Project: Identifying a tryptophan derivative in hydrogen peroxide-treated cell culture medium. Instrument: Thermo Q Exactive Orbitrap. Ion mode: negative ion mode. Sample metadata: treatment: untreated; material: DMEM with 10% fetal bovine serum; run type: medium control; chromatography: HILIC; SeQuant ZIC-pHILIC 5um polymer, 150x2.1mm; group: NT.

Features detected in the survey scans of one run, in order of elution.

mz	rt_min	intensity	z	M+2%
174.0413	1.47	7.0e4	-	-
153.0660	1.47	5.7e4	-	-
181.0511	1.47	5.0e4	-	-
208.0622	1.47	4.6e4	-	-
217.0726	1.47	4.4e4	-	-
203.1044	1.47	3.7e4	-	-
93.0197	1.47	3.4e4	-	-
236.0938	1.47	2.9e4	-	-
253.1036	1.47	2.8e4	-	-
271.1313	1.47	2.8e4	-	-
260.1152	1.47	2.7e4	-	-
137.0822	1.47	2.6e4	-	-
150.0775	1.47	2.4e4	-	-
158.0588	1.47	2.3e4	-	-
268.1316	1.47	2.1e4	-	-
188.0934	1.49	1.7e5	-	-
176.0569	1.49	1.4e5	-	-
123.0665	1.49	1.3e5	-	-
143.0353	1.49	1.2e5	-	-
115.0291	1.49	7.4e4	-	-
214.0922	1.49	6.3e4	-	-
234.0993	1.49	5.6e4	-	-
188.0822	1.49	5.5e4	-	-
119.0478	1.49	4.8e4	-	-
195.0880	1.49	4.3e4	-	-
230.0680	1.49	3.9e4	-	-
153.0408	1.49	3.5e4	-	-
219.0995	1.49	3.3e4	-	-
245.0790	1.49	3.0e4	-	-
156.0306	1.49	2.9e4	-	-
192.0520	1.49	2.8e4	-	-
204.0521	1.49	2.7e4	-	-
87.0189	1.49	2.6e4	-	-
292.1317	1.49	2.6e4	-	-
77.0133	1.49	2.6e4	-	-
216.0523	1.49	2.6e4	-	-
150.0411	1.49	2.5e4	-	-
244.1031	1.49	2.2e4	-	-
107.0551	1.52	1.8e5	-	-
107.0146	1.52	1.0e5	-	-
94.0036	1.52	8.0e4	-	-
258.1108	1.52	4.7e4	-	-
183.0516	1.52	4.5e4	-	-
162.0412	1.52	4.4e4	-	-
83.0375	1.52	4.2e4	-	-
132.0831	1.52	3.4e4	-	-
254.1046	1.52	3.4e4	-	-
265.0956	1.52	3.2e4	-	-
160.9484	1.52	2.6e4	-	-
182.0927	1.52	2.5e4	-	-
180.9573	1.54	3.8e4	-	-
112.0586	1.54	3.1e4	-	-
141.0295	1.54	3.0e4	-	-
291.1114	1.54	2.2e4	-	-
184.9672	1.56	4.3e4	-	-
140.9646	1.56	4.1e4	-	-
233.1544	1.56	3.1e4	-	-
320.8957	1.58	2.7e4	-	-
294.9038	1.58	2.5e4	-	-
185.1176	1.58	2.1e4	-	-
250.0365	1.61	3.0e4	-	-
170.9960	1.63	3.5e4	-	-
107.9329	1.63	2.5e4	-	-
91.0052	1.63	2.3e4	-	-
96.9837	1.65	2.6e4	-	-
204.0521	1.65	2.1e4	-	-
85.0032	1.67	2.2e4	-	-
156.9422	1.69	4.0e4	-	-
235.9533	1.69	3.9e4	-	-
131.0702	1.69	2.3e4	-	-
165.0660	1.77	2.4e4	-	-
150.0775	1.77	2.1e4	-	-
206.0463	1.80	5.4e4	-	-
85.9985	1.80	4.9e4	-	-
168.0492	1.80	4.0e4	-	-
134.9720	1.80	3.1e4	-	-
109.0192	1.82	2.8e4	-	-
244.9057	1.82	2.1e4	-	-
122.0363	1.86	3.1e4	-	-
147.0682	1.86	2.9e4	-	-
224.0687	1.86	2.6e4	-	-
175.0810	1.86	2.5e4	-	-
267.1112	1.86	2.3e4	-	-
122.9664	1.91	7.6e4	-	-
271.0949	1.91	2.2e4	-	-
173.9567	1.93	2.6e4	-	-
184.9672	1.97	3.7e4	-	-
336.8987	1.97	3.5e4	-	-
154.0864	1.97	2.4e4	-	-
96.9837	2.00	2.2e4	-	-
198.9537	2.04	5.8e4	-	-
107.0154	2.06	1.2e5	-	-
195.0669	2.06	5.3e4	-	-
204.0521	2.06	2.3e4	-	-
229.0922	2.06	2.1e4	-	-
224.0687	2.06	2.1e4	-	-
94.9627	2.08	3.2e4	-	-
118.0412	2.11	4.4e4	-	-
124.0393	2.11	3.0e4	-	-
254.0794	2.11	2.7e4	-	-
159.0747	2.11	2.6e4	-	-
134.0478	2.11	2.2e4	-	-
98.0349	2.13	1.7e5	-	-
200.0571	2.13	1.5e5	-	-
67.0290	2.13	1.4e5	-	-
217.0838	2.13	1.1e5	-	-
192.0883	2.13	9.7e4	-	-
125.0709	2.13	9.6e4	-	-
226.0731	2.13	8.2e4	-	-
158.0351	2.13	7.7e4	-	-
93.0277	2.13	7.3e4	-	-
79.0290	2.13	6.8e4	-	-
228.0999	2.13	6.2e4	-	-
110.0712	2.13	5.5e4	-	-
254.1159	2.13	5.4e4	-	-
244.0838	2.13	5.2e4	-	-
143.0816	2.13	5.1e4	-	-
209.0576	2.13	5.1e4	-	-
150.0492	2.13	4.9e4	-	-
273.1107	2.13	4.6e4	-	-
279.1112	2.13	4.6e4	-	-
217.1090	2.13	4.4e4	-	-
189.0410	2.13	4.1e4	-	-
77.0134	2.13	3.9e4	-	-
204.9127	2.13	3.8e4	-	-
260.1153	2.13	3.6e4	-	-
153.0296	2.13	3.4e4	-	-
188.0651	2.13	3.2e4	-	-
905.0693	2.13	3.2e4	-	-
292.1318	2.13	3.1e4	-	-
162.0493	2.13	2.7e4	-	-
192.0965	2.13	2.5e4	-	-
268.1316	2.13	2.4e4	-	-
162.0538	2.13	2.1e4	-	-
83.0433	2.15	4.2e4	-	-
139.9745	2.20	3.2e4	-	-
227.2013	2.20	2.8e4	-	-
233.1544	2.20	2.5e4	-	-
235.9533	2.22	3.1e4	-	-
155.0453	2.26	2.3e4	-	-
107.0557	2.28	1.1e5	-	-
188.9386	2.28	8.4e4	-	-
107.0154	2.31	1.6e5	-	-
187.0811	2.31	1.1e5	-	-
93.0447	2.31	6.6e4	-	-
139.0696	2.31	5.5e4	-	-
206.1042	2.31	3.6e4	-	-
132.0322	2.31	3.1e4	-	-
293.1271	2.31	3.1e4	-	-
238.1093	2.31	3.0e4	-	-
108.0273	2.31	2.9e4	-	-
192.0520	2.31	2.8e4	-	-
109.0507	2.33	1.2e5	-	-
215.0934	2.33	9.3e4	-	-
163.0697	2.33	5.1e4	-	-
178.0978	2.33	3.6e4	-	-
271.1313	2.33	3.6e4	-	-
166.0806	2.33	3.0e4	-	-
175.0810	2.33	2.9e4	-	-
263.1051	2.33	2.8e4	-	-
222.0628	2.33	2.8e4	-	-
204.0521	2.33	2.7e4	-	-
297.1219	2.33	2.6e4	-	-
166.0725	2.33	2.5e4	-	-
229.0920	2.33	2.3e4	-	-
109.0602	2.35	4.3e4	-	-
150.0775	2.35	2.5e4	-	-
101.0233	2.35	2.4e4	-	-
107.0550	2.37	1.6e5	-	-
246.0994	2.37	5.6e4	-	-
256.0951	2.37	5.3e4	-	-
153.0772	2.37	4.2e4	-	-
83.0377	2.37	3.9e4	-	-
68.0242	2.37	3.6e4	-	-
254.1046	2.37	3.4e4	-	-
94.9962	2.37	3.3e4	-	-
144.0193	2.37	2.8e4	-	-
159.0496	2.37	2.4e4	-	-
158.0588	2.37	2.4e4	-	-
137.0458	2.39	1.9e5	-	-
110.0429	2.39	1.9e5	-	-
93.0083	2.39	1.6e5	-	-
241.0841	2.39	1.2e5	-	-
134.0543	2.39	1.0e5	-	-
197.0575	2.39	1.0e5	-	-
251.1049	2.39	9.9e4	-	-
231.0996	2.39	8.4e4	-	-
152.0819	2.39	8.4e4	-	-
240.0888	2.39	7.9e4	-	-
181.0723	2.39	7.5e4	-	-
232.0837	2.39	7.5e4	-	-
119.0433	2.39	6.5e4	-	-
84.0444	2.39	6.0e4	-	-
218.0679	2.39	5.8e4	-	-
99.0553	2.39	5.1e4	-	-
156.0306	2.39	3.6e4	-	-
242.1157	2.39	3.1e4	-	-
215.0763	2.39	2.9e4	-	-
136.0142	2.39	2.7e4	-	-
118.0036	2.39	2.6e4	-	-
309.1220	2.39	2.5e4	-	-
107.0148	2.42	1.4e5	-	-
203.0569	2.42	5.3e4	-	-
83.0102	2.42	4.3e4	-	-
239.0684	2.42	3.1e4	-	-
242.0793	2.42	3.0e4	-	-
162.0493	2.42	2.5e4	-	-
204.0966	2.42	2.5e4	-	-
91.0132	2.42	2.4e4	-	-
154.0864	2.42	2.2e4	-	-
164.0650	2.44	1.3e5	-	-
139.0615	2.44	9.6e4	-	-
267.1000	2.44	6.0e4	-	-
190.0615	2.44	3.9e4	-	-
259.0949	2.44	3.8e4	-	-
201.0969	2.44	3.4e4	-	-
290.1161	2.44	2.1e4	-	-
137.0540	2.46	8.4e4	-	-
168.0770	2.46	7.8e4	-	-
137.0710	2.46	7.6e4	-	-
122.0542	2.46	6.5e4	-	-
175.0981	2.46	5.5e4	-	-
271.0950	2.46	3.2e4	-	-
247.0947	2.46	2.7e4	-	-
182.0927	2.46	2.7e4	-	-
97.0509	2.46	2.6e4	-	-
224.0938	2.48	1.0e5	-	-
176.0651	2.48	5.5e4	-	-
149.0476	2.48	3.7e4	-	-
108.0322	2.52	1.7e5	-	-
747.5210	2.52	1.3e5	1	-
226.0843	2.52	9.5e4	-	-
883.5382	2.52	9.3e4	1	-
141.0659	2.52	7.8e4	-	-
857.5221	2.52	5.8e4	1	-
773.5364	2.52	5.6e4	-	-
190.0808	2.52	5.2e4	-	-
135.0746	2.52	3.9e4	-	-
786.5323	2.52	3.5e4	-	-
199.0731	2.56	1.9e5	-	-
146.0543	2.56	1.9e5	-	-
230.1044	2.56	1.8e5	-	-
252.1002	2.56	1.8e5	-	-
237.0891	2.56	1.8e5	-	-
189.0886	2.56	1.7e5	-	-
229.0840	2.56	1.6e5	-	-
176.0821	2.56	1.6e5	-	-
164.0569	2.56	1.5e5	-	-
255.0999	2.56	1.4e5	-	-
147.0303	2.56	1.3e5	-	-
313.0787	2.56	1.3e5	-	-
105.0586	2.56	1.3e5	-	-
242.1045	2.56	1.2e5	-	-
819.5216	2.56	1.2e5	1	-
332.1741	2.56	1.2e5	-	-
132.0386	2.56	1.1e5	-	-
223.0733	2.56	1.1e5	-	-
172.0701	2.56	9.8e4	-	-
722.5152	2.56	9.7e4	1	-
149.0540	2.56	9.6e4	-	-
269.1157	2.56	9.6e4	-	-
160.0700	2.56	9.5e4	-	-
257.1155	2.56	9.2e4	-	-
760.5162	2.56	8.8e4	-	-
207.0882	2.56	8.5e4	-	-
266.1160	2.56	8.5e4	-	-
393.7695	2.56	8.5e4	2	-
240.1000	2.56	8.5e4	-	-
465.3051	2.56	8.4e4	-	-
121.0589	2.56	8.1e4	-	-
270.1109	2.56	7.9e4	-	-
187.0982	2.56	7.7e4	-	-
865.5057	2.56	7.1e4	-	-
226.1095	2.56	7.0e4	-	-
238.0843	2.56	7.0e4	-	-
249.0893	2.56	6.3e4	-	-
124.0586	2.56	6.1e4	-	-
245.1154	2.56	6.1e4	-	-
219.0883	2.56	6.0e4	-	-
848.6044	2.56	5.9e4	-	-
135.0383	2.56	5.8e4	-	-
227.0683	2.56	5.7e4	-	-
96.0444	2.56	5.7e4	-	-
149.0710	2.56	5.6e4	-	-
123.0382	2.56	5.3e4	-	-
192.0771	2.56	5.2e4	-	-
236.0938	2.56	5.2e4	-	-
296.1266	2.56	4.9e4	-	-
241.1204	2.56	4.9e4	-	-
202.1092	2.56	4.9e4	-	-
144.0431	2.56	4.7e4	-	-
148.0870	2.56	4.7e4	-	-
281.1157	2.56	4.5e4	-	-
146.0480	2.56	4.4e4	-	-
191.0761	2.56	4.4e4	-	-
265.1208	2.56	4.3e4	-	-
276.1003	2.56	4.3e4	-	-
85.0396	2.56	4.2e4	-	-
221.1040	2.56	4.1e4	-	-
766.5424	2.56	3.9e4	-	-
85.0032	2.56	3.3e4	-	-
192.0965	2.56	2.9e4	-	-
218.1043	2.58	1.3e5	-	-
193.0724	2.58	1.1e5	-	-
95.0604	2.58	9.6e4	-	-
214.1093	2.58	9.4e4	-	-
282.1109	2.58	8.1e4	-	-
179.0930	2.58	8.0e4	-	-
185.0462	2.58	7.2e4	-	-
173.0654	2.58	6.4e4	-	-
170.0715	2.58	6.0e4	-	-
188.0822	2.58	5.7e4	-	-
847.5933	2.58	5.4e4	-	-
203.1044	2.58	5.2e4	-	-
284.1266	2.58	4.9e4	-	-
131.0604	2.58	4.8e4	-	-
339.3119	2.58	4.4e4	-	-
203.0680	2.58	4.3e4	-	-
129.0447	2.58	4.3e4	-	-
141.0196	2.58	4.1e4	-	-
750.5470	2.58	3.4e4	-	-
166.0395	2.61	4.5e4	-	-
792.5432	2.64	2.1e5	1	25
486.2868	2.64	1.3e5	-	-
353.2161	2.64	1.2e5	-	-
547.2843	2.64	1.1e5	-	-
367.2314	2.64	9.5e4	-	-
121.0284	2.64	8.8e4	-	-
223.0280	2.64	8.7e4	-	-
240.0590	2.64	6.5e4	-	-
536.5061	2.64	6.5e4	-	-
365.3427	2.64	5.2e4	-	-
286.0470	2.64	4.4e4	-	-
339.3270	2.64	4.2e4	-	-
232.1200	2.64	3.1e4	-	-
387.1853	2.66	2.0e5	1	-
401.2004	2.66	1.4e5	-	-
311.2957	2.66	1.2e5	-	-
818.5588	2.66	1.0e5	1	-
359.1539	2.66	6.4e4	-	-
806.5942	2.66	6.3e4	-	-
309.1745	2.66	5.6e4	-	-
337.3115	2.66	5.1e4	-	-
105.9806	2.66	4.9e4	-	-
333.2801	2.66	4.2e4	-	-
804.5785	2.66	4.1e4	-	-
628.5194	2.66	3.4e4	-	-
337.1844	2.70	1.2e5	-	-
259.1114	2.70	7.6e4	-	-
79.5157	2.70	5.7e4	-	-
297.0598	2.70	5.3e4	-	-
274.1253	2.70	4.9e4	-	-
842.5581	2.70	4.2e4	-	-
255.1586	2.73	1.5e5	-	-
331.2644	2.73	1.2e5	-	-
183.0107	2.73	1.2e5	-	-
301.2537	2.73	1.1e5	-	-
846.5902	2.73	1.1e5	-	-
388.1562	2.73	6.6e4	-	-
295.2644	2.73	5.7e4	-	-
250.1447	2.73	5.7e4	-	-
778.5624	2.73	5.6e4	-	-
281.1629	2.73	4.6e4	-	-
309.1532	2.76	2.1e5	-	-
301.2173	2.76	1.9e5	-	-
295.1374	2.76	1.8e5	-	-
307.2644	2.76	1.1e5	-	-
283.1105	2.76	8.4e4	-	-
766.5248	2.76	7.6e4	-	-
70.2818	2.76	6.3e4	-	-
92.0130	2.76	5.6e4	-	-
120.2141	2.76	4.6e4	-	-
94.2327	2.76	4.3e4	-	-
277.1445	2.79	2.1e5	-	-
249.1529	2.79	1.8e5	-	-
285.2224	2.79	1.6e5	-	-
315.2904	2.79	1.5e5	-	-
225.1856	2.79	1.5e5	-	-
255.0878	2.79	1.1e5	-	-
299.2592	2.79	9.6e4	-	-
251.2016	2.79	9.3e4	-	-
295.1552	2.79	8.9e4	-	-
293.2122	2.79	8.8e4	-	-
281.1216	2.79	8.7e4	-	-
319.1917	2.79	7.8e4	-	-
385.1788	2.79	7.1e4	-	-
319.2279	2.79	6.5e4	-	-
283.3498	2.79	4.7e4	-	-
269.1218	2.79	4.1e4	-	-
123.5374	2.79	3.7e4	-	-
249.0778	2.82	1.2e5	-	-
341.3062	2.82	1.1e5	-	-
269.2123	2.82	1.0e5	-	-
255.3087	2.82	9.3e4	-	-
239.1286	2.82	6.8e4	-	-
249.1494	2.82	6.7e4	-	-
280.2647	2.82	6.1e4	-	-
205.1593	2.82	5.9e4	-	-
239.2014	2.82	5.9e4	-	-
91.0389	2.82	5.6e4	-	-
